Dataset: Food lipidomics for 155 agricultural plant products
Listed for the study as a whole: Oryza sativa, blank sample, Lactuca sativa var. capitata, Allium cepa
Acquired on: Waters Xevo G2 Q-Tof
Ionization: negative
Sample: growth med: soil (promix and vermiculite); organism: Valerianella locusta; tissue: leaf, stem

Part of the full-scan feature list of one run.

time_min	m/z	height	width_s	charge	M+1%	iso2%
0.17	206.974	5.7e2	4	-	-	-
0.17	257.819	3.3e2	3	-	-	-
0.18	252.995	4.1e2	4	-	-	-
0.18	221.845	6.8e2	3	-	-	-
0.19	210.951	8.1e2	2	-	-	-
0.19	303.938	3.3e2	2	-	-	-
0.19	127.872	1.9e2	3	-	-	-
0.19	180.926	2.3e2	6	-	-	-
0.20	109.041	7.4e2	4	-	-	-
0.20	123.056	2.7e2	2	-	-	-
0.20	220.848	1.9e2	2	-	-	-
0.20	142.881	2.7e2	2	-	-	-
0.21	100.930	6.3e2	2	-	-	-
0.21	132.869	5.0e2	3	-	-	-
0.21	261.892	4.2e2	2	-	-	-
0.22	109.037	4.8e2	3	-	-	-
0.22	167.879	2.6e2	1	-	-	-
0.24	513.110	6.1e2	10	-	-	-
0.27	860.251	5.4e2	10	-	-	-
0.27	127.003	4.0e2	9	-	-	-
0.27	511.097	3.8e2	10	-	-	-
0.27	701.255	3.3e2	10	-	-	-
0.31	131.038	8.8e2	10	-	-	-
0.31	161.047	5.2e2	7	-	-	-
0.35	317.049	5.5e2	10	-	-	-
0.41	106.041	3.5e2	1	-	-	-
0.41	543.246	3.4e2	1	-	-	-
0.41	136.910	2.5e2	2	-	-	-
0.41	178.977	6.7e2	4	-	-	-
0.41	473.200	6.3e2	2	-	-	-
0.41	184.916	5.7e2	1	-	-	-
0.41	116.962	2.8e2	2	-	-	-
0.42	589.252	4.8e2	6	-	-	-
0.42	210.949	3.6e2	2	-	-	-
0.42	621.219	1.9e2	1	-	-	-
0.42	411.162	3.5e2	3	-	-	-
0.42	145.930	2.2e2	3	-	-	-
0.42	206.970	7.4e2	2	-	-	-
0.42	132.867	7.1e2	5	-	-	-
0.43	206.973	6.7e2	3	-	-	-
